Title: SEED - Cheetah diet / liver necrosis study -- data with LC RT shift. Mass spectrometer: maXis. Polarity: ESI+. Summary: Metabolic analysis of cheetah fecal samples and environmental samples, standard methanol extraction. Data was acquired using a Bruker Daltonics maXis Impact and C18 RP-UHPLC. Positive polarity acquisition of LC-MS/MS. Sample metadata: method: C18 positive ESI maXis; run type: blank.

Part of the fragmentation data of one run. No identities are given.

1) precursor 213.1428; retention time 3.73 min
69.0465:12 77.0082:5 84.9609:6 90.9035:5 95.0063:24 100.0217:10 105.0693:5 111.0374:100 112.0387:5 113.0166:44 114.0187:5 123.0813:9 127.0326:24 128.0327:7 129.0484:97 130.0461:6 131.0263:13 131.9311:7 145.0430:48 146.0455:7 151.0709:5 175.0672:5 177.0854:8 178.0900:5 179.0997:11 195.1301:29 196.1337:5 213.1425:24

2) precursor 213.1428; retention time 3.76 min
69.0461:7 84.9594:2 95.0061:22 97.9926:2 99.0035:3 100.0206:4 107.0861:4 111.0380:62 112.0369:7 113.0170:29 121.0289:4 122.0325:2 127.0328:24 129.0484:100 130.0474:3 131.0270:10 131.9304:4 132.9631:3 145.0435:33 146.0412:2 177.0859:3 179.0993:13 180.1006:3 193.1130:3 195.0978:6 195.1304:24 197.1073:6 213.1425:14

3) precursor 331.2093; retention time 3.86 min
121.0145:18 124.0811:4 137.0087:11 153.0024:16 157.0119:4 171.0119:15 172.0163:5 174.8973:4 223.1205:5 243.1621:4 329.1927:4 331.2091:100

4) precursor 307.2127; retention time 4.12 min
84.9601:12 95.0878:6 118.9971:10 119.9979:7 121.0140:100 122.0128:6 122.9868:6 131.9285:7 137.0091:94 138.0088:13 138.9826:7 139.0074:6 139.0246:7 153.0033:59 154.0035:10 155.0175:25 156.9967:10 157.0179:9 171.0144:48 172.0159:9 173.0131:6 174.9988:7 203.1001:6 223.1191:13 225.0899:6 237.0820:5 239.1123:13 255.0998:6

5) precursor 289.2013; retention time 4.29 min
84.9629:4 104.9829:4 118.9974:23 119.0870:6 121.0142:90 122.0156:11 122.9921:11 123.0103:7 123.0820:5 125.0923:5 132.9624:4 137.0094:100 138.0100:17 138.9894:5 149.0173:5 153.0042:74 154.0030:6 155.0181:38 156.0228:5 157.0026:9 171.0147:79 172.0170:8 219.0670:4 229.0574:6

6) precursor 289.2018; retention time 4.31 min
95.0855:4 104.9834:8 111.0421:4 118.9979:23 121.0141:100 122.0140:9 122.9932:6 123.0118:8 125.0936:4 132.9633:6 137.0079:90 138.0075:9 138.9899:12 139.0240:6 150.9719:4 153.0039:77 154.0003:10 155.0187:48 156.0044:4 157.0027:8 157.9977:3 166.9428:4 171.0138:75 172.0137:6 173.0117:8 175.1488:4 190.9296:4 221.1075:4

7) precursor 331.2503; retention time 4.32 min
104.9821:7 116.0041:5 118.9950:9 121.0140:100 123.0803:9 137.0075:91 139.0028:9 139.0263:6 153.0042:58 154.0019:14 155.0187:20 158.9928:5 171.0141:80 172.0138:8 205.1082:21 223.1174:11 239.1156:10

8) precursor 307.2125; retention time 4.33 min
104.9819:5 118.9964:3 121.0141:100 122.0145:10 122.9906:7 123.0117:15 136.9847:3 137.0091:75 138.0085:16 139.0057:13 153.0040:62 154.0036:3 155.0184:31 156.0246:4 156.9947:9 158.9888:3 166.9443:4 171.0146:50 172.0139:10 173.0112:6 174.9989:5 183.1769:3 205.1089:10 221.1027:6 223.1211:8 243.0995:5 258.2471:3 307.2122:3

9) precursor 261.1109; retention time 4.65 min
88.0765:15 100.9332:2 101.9544:2 117.9356:2 118.0876:6 118.9438:2 122.0797:3 141.9604:4 156.9870:2 158.9686:4 165.0925:2 176.9793:2 214.2163:100 215.2221:11 244.2271:5

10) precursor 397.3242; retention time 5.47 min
115.9587:11 256.2671:4 319.2259:4 379.3150:100 380.3163:35 381.3122:13 397.3243:18

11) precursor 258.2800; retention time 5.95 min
85.1014:5 116.9683:5 141.9606:6 149.0466:5 167.0533:5 240.2665:20 241.2724:6 258.2790:100

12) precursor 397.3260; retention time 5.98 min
115.9613:4 213.0557:11 220.8615:2 305.0823:2 331.2138:2 379.3147:100 380.3167:35 381.3166:12 397.3275:4

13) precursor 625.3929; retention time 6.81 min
289.9412:1 311.9489:1 331.9553:2 333.9506:1 351.9644:2 393.9692:3 413.9762:1 415.9700:2 455.9898:2 475.9965:3 477.9917:5 478.9935:1 540.0069:15 541.0120:3 558.0146:5 622.0283:100 623.0306:27 625.3916:19

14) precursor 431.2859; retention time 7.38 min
129.0222:4 138.9911:4 140.0735:4 164.9868:6 179.0008:6 194.9955:6 213.0056:6 267.0963:4 381.1863:5 413.2760:100 414.2809:29 415.2040:4 415.2753:42 429.3202:24 431.2827:4

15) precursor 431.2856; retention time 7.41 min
123.0795:4 138.9878:5 156.9936:3 172.9922:5 197.0086:5 229.0011:6 311.2917:4 381.1904:5 401.2379:4 409.1749:3 413.2769:100 414.2799:27 415.2701:37 416.2716:6 429.3191:56

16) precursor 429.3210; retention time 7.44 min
163.0625:4 363.1690:7 381.1811:7 413.2178:6 413.2769:100 414.2792:23 415.2768:19 429.3195:88

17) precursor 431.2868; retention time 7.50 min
99.0458:4 158.9878:4 178.9466:6 179.0031:9 180.9827:4 194.9964:9 196.9596:4 197.0154:5 214.9899:5 228.9865:4 311.2967:99 312.2985:22 363.1782:4 413.2769:100 414.2798:38 415.2755:33 416.2759:9 429.3246:7 431.2831:3

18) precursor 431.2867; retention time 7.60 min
115.0749:5 164.9833:5 179.0026:8 180.9811:4 196.9747:7 198.9911:5 210.9913:4 213.0091:10 229.0045:9 311.2963:20 312.2965:4 345.1583:6 363.1682:4 413.2768:100 414.2769:23 415.2759:35 416.2785:6 429.3163:7

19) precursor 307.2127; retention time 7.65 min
118.9974:12 121.0141:100 122.0162:11 123.0128:10 137.0087:53 138.0085:13 138.9874:6 139.0077:8 149.0256:7 153.0031:52 154.0048:10 155.0187:32 171.0140:68 172.0127:8 173.0106:7 205.1073:11 239.1125:16 305.1582:11 305.2448:5

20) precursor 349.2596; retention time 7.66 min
121.0139:57 122.0138:8 122.9967:6 137.0086:100 138.0069:7 153.0038:61 154.0049:12 155.0198:28 156.0191:7 171.0139:55 173.0145:9 205.1096:16 221.0994:8 223.1196:24 239.1128:16 289.2022:5 293.1352:5 307.2135:19 308.2099:5

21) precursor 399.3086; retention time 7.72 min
71.0865:6 115.9606:6 123.0385:6 137.0103:6 237.1133:6 311.2977:100 312.3006:28 379.3159:11 393.9602:5 399.3058:60

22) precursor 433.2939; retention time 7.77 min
84.9606:5 164.9848:7 172.9944:4 179.0004:12 179.9992:6 180.9820:4 188.0117:5 194.9964:5 197.0119:6 198.9952:6 213.0076:11 214.9871:9 229.0046:7 231.0028:5 413.2758:100 414.2755:40 415.2746:51 416.2730:20 431.2698:5 433.2908:5

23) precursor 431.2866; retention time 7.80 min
115.9626:3 138.9869:5 179.0015:10 180.9782:6 194.9979:7 196.9712:4 213.0035:5 214.9853:3 228.9997:8 267.0887:3 311.2974:7 413.2761:100 414.2769:22 415.2732:26 416.2786:8

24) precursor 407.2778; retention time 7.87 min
179.0678:3 281.1721:5 295.1529:11 405.2521:3 407.2772:100

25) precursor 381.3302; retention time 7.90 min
69.0492:1 111.0377:16 113.0171:7 114.0173:1 123.0805:2 127.0335:10 129.0481:22 131.0305:2 145.0427:15 146.0448:2 167.0650:1 181.0814:1 209.0464:1 277.2019:1 345.2707:3 346.2725:1 347.2901:2 348.2913:3 351.2880:1 361.1557:1 362.3284:1 363.3182:16 364.3215:6 365.3008:7 366.3044:2 381.3304:100

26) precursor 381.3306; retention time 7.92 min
95.0065:2 111.0372:14 112.0412:2 113.0156:3 113.0355:1 127.0323:8 128.0326:1 129.0485:32 130.0502:1 131.0274:5 137.0546:1 145.0430:18 146.0458:2 147.0401:1 151.0690:1 158.9629:1 163.0686:1 181.0775:1 226.9523:1 345.2726:2 347.2896:6 348.2932:2 361.3016:1 363.3200:17 364.3208:5 365.2996:6 366.3032:2 381.3301:100

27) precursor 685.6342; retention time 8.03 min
121.0141:50 137.0075:47 153.0045:36 155.0205:13 165.9515:8 171.0148:55 313.2837:12 331.3015:20 351.2710:9 353.2868:100 354.2831:25 355.2885:10 360.2865:11 366.7715:64 367.2752:16 373.2926:17 391.3055:83 392.3123:42 403.2342:9 407.2999:12 522.9147:22 523.4081:39 523.9157:27 625.5788:10 643.5865:69 644.5907:42 645.5953:23 685.6321:9

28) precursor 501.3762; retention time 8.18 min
123.0404:5 171.0178:7 197.0819:5 501.3751:100

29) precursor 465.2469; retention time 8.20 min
222.9392:6 237.1105:9 447.2376:100 448.2343:29 449.2340:86 450.2351:13 451.2302:7 463.3206:7

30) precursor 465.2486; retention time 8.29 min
171.0003:4 237.1105:5 447.2378:100 448.2412:33 449.2339:64 450.2396:25 451.2330:11 463.2827:10

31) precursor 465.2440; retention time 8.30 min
123.0442:7 209.0786:4 225.0410:5 365.1602:4 447.2364:100 448.2410:27 449.2312:87 450.2369:18 451.2375:16 462.3880:4 463.2253:4 463.2852:14 463.3752:4 465.2393:7

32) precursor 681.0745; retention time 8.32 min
121.0128:49 137.0081:43 153.0037:28 155.0204:10 171.0167:24 179.0641:6 193.0845:7 215.1292:7 221.1519:5 224.1323:6 271.1210:5 341.2654:15 350.2782:20 350.7758:20 351.2809:9 353.2846:100 354.2867:13 359.2812:60 359.7835:46 360.2820:10 368.2846:66 368.7902:33 369.2894:13 373.3007:10 391.3034:36 392.3027:6 625.5784:6 643.5851:48

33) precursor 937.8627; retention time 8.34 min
164.9868:8 179.0005:10 180.9809:7 195.0007:6 197.0128:7 198.0120:5 210.9944:11 213.0092:18 229.0011:8 435.2754:9 436.2798:5 937.8604:100

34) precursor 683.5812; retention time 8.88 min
121.0136:16 122.0126:2 137.0082:20 153.0037:17 155.0192:8 171.0144:14 197.0764:3 350.2782:10 350.7765:3 353.2850:100 354.2864:25 355.2857:5 359.2863:8 360.2835:2 366.7744:5 367.2713:4 368.2892:11 368.7878:4 373.2971:6 391.3081:28 392.3076:9 393.3032:2 522.9067:5 523.4126:3 625.5817:2 643.5871:28 644.5875:8 645.5790:3

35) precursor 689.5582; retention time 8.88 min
121.0139:37 122.0137:15 137.0092:31 138.0099:18 153.0027:35 155.0187:19 171.0125:15 223.0983:12 267.0009:25 313.2921:23 331.3048:56 348.7604:14 357.7668:15 366.7687:100 367.2726:43 367.7693:19 375.7726:12 391.3067:46 392.3110:41 393.3060:22 394.3092:13 522.9118:65 523.4141:58 523.9085:23 524.4091:27 644.5847:59 645.5958:31 687.4501:12

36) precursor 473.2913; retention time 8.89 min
121.0149:27 123.0416:28 137.0094:100 137.0581:28 153.0050:48 155.0183:26 171.0149:49 179.0677:18 181.0831:40 195.0979:33 197.0803:50 209.0786:51 239.0893:25 239.1170:20 255.1264:16 267.1268:18 271.1201:17 307.1111:29 471.3130:23 471.3675:20 473.2922:51

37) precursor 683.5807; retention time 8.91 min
121.0148:15 123.0425:3 137.0090:16 138.0089:2 153.0035:11 155.0174:5 171.0141:15 181.0851:2 341.7769:2 350.2775:7 350.7778:3 353.2842:100 354.2875:24 355.2862:4 359.2826:7 359.7824:2 366.7706:6 367.2708:4 368.2865:8 368.7897:3 373.2930:4 374.2976:5 389.2910:3 391.3050:26 392.3061:5 522.9171:5 643.5917:23 644.5894:7

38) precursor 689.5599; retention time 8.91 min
121.0130:37 137.0085:31 153.0033:19 171.0134:14 172.0157:16 266.9992:16 313.2926:34 331.3034:77 354.2899:13 357.7618:26 358.2655:12 366.7685:100 367.2699:61 367.7698:27 368.2667:16 375.7786:12 378.2718:13 391.3046:36 392.3116:41 393.3052:17 522.9083:62 523.4125:47 523.9133:24 524.4100:15 644.5876:66 645.5859:34 646.5833:16 687.6432:13

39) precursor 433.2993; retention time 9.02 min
164.9858:38 165.9834:7 166.9820:6 179.0015:100 180.0017:18 180.9804:28 181.9811:8 182.9959:10 194.9954:68 195.9975:19 196.9760:24 197.0115:61 198.0120:10 198.9906:27 210.9899:24 213.0075:48 214.0130:7 214.9875:21 215.9868:8 229.0011:68 230.0031:10 232.9959:8 247.0145:8 249.0807:7 263.0986:8 267.0875:18 283.0895:10 433.2974:23

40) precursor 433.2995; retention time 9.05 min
164.9862:59 165.9845:13 166.9855:11 179.0014:100 180.0014:30 180.9830:50 181.9785:10 182.9951:14 194.9955:98 195.9986:16 196.9783:30 197.0116:65 198.0127:12 198.9924:20 210.9921:31 211.9906:9 213.0065:57 214.0089:9 214.9876:25 229.0013:68 230.0024:20 247.0140:7 249.0785:12 263.0942:7 265.0759:6 267.0888:23 281.1049:13 433.2995:26

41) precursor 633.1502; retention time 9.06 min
123.0401:1 181.0831:1 197.0815:4 223.0652:3 223.0945:1 225.0607:4 237.1073:1 259.1680:1 271.1173:1 281.0492:2 283.0467:1 284.0503:1 285.0052:1 295.1136:1 299.0632:2 301.0603:2 321.2524:1 333.1663:1 351.1813:1 355.0742:4 356.0752:2 357.0697:4 373.0973:2 375.0767:1 581.4222:1 631.4188:2 631.5178:2 633.1500:100

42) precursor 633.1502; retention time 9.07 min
73.0478:1 149.0436:1 223.0646:3 224.0657:1 225.0600:3 226.0566:1 227.0433:1 266.9991:1 268.9958:1 281.0541:1 283.0513:1 285.0107:2 286.0124:1 287.0039:1 299.0633:1 300.0632:1 301.0590:2 343.0143:1 355.0690:3 356.0711:3 357.0692:6 358.0680:1 359.0252:1 360.0336:1 361.0267:1 372.1012:1 373.1000:1 633.1486:100

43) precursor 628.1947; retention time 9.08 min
73.0479:9 149.0450:8 167.0560:6 207.0330:10 223.0640:46 224.0634:9 225.0430:21 266.9997:17 267.9979:4 281.0503:20 282.0478:6 285.0106:34 286.0102:6 297.0840:8 299.0631:38 300.0647:6 301.0611:6 341.0183:12 355.0704:100 356.0713:35 357.0698:23 358.0656:4 359.0296:20 360.0280:5 371.1010:17 372.1013:6 373.0881:5 429.0890:9

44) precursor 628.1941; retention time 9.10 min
73.0473:25 121.0146:12 137.0072:12 149.0450:11 171.0148:9 197.0796:12 223.0622:37 224.0665:11 225.0433:18 266.9994:28 268.9987:11 281.0533:30 285.0103:16 286.0112:10 299.0630:54 300.0634:10 341.0162:15 355.0709:100 356.0695:48 357.0652:30 359.0261:16 360.0311:11 361.0269:11 371.0995:17 391.3025:15 625.3193:9 625.3939:13 626.4141:10

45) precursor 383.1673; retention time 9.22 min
111.0365:51 121.0629:51 123.0393:69 184.8921:61 197.0759:64 381.3246:100 383.1671:61

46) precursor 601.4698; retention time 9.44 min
123.0435:9 164.9848:8 179.0005:16 180.9980:8 194.9974:5 196.9748:6 197.0131:11 229.0019:8 247.0107:5 267.0898:6 435.2763:4 473.2868:6 598.3260:5 598.4006:8 598.9049:8 599.3072:9 599.3536:15 599.4051:6 601.4669:100

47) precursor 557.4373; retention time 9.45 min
138.0600:4 158.9668:3 181.0855:3 184.8886:10 197.0751:5 249.1075:3 554.3733:4 555.4032:5 557.4398:100

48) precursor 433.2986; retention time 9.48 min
164.9856:48 165.9843:8 166.9821:7 179.0017:100 180.0001:19 180.9817:36 181.9808:7 194.9965:71 195.9951:12 196.9765:27 197.0124:47 198.0106:13 198.9915:21 210.9917:35 211.9895:7 213.0062:47 214.9865:38 229.0007:45 230.0035:9 231.0039:8 232.9944:7 247.0121:12 249.0780:12 267.0908:18 268.0924:6 281.1042:10 283.0840:6 433.2981:18

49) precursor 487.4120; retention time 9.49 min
123.0416:5 195.0671:5 197.0733:6 485.2859:11 485.3879:9 487.4130:100

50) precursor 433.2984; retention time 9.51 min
164.9857:45 165.9858:9 179.0021:100 180.0006:18 180.9812:38 181.9819:7 182.9948:8 194.9964:66 195.9967:17 196.9755:21 197.0115:46 198.0114:7 198.9927:28 199.9909:7 210.9921:22 213.0073:43 214.0080:8 214.9867:35 229.0019:57 230.0025:7 231.0013:8 247.0120:8 249.0811:11 265.0757:7 267.0897:17 281.1076:7 283.0836:6 433.2993:18

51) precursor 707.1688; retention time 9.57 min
223.0630:2 224.0624:1 225.0430:1 225.0626:1 267.0016:1 281.0503:1 283.0500:1 285.0129:1 286.0109:1 299.0620:1 300.0652:1 301.0607:1 341.0180:1 342.0205:1 343.0185:1 355.0688:3 356.0711:2 357.0680:5 358.0699:1 359.0275:1 360.0273:1 361.0286:2 371.1018:1 372.1004:1 373.1032:1 430.0950:1 431.0884:1 707.1683:100
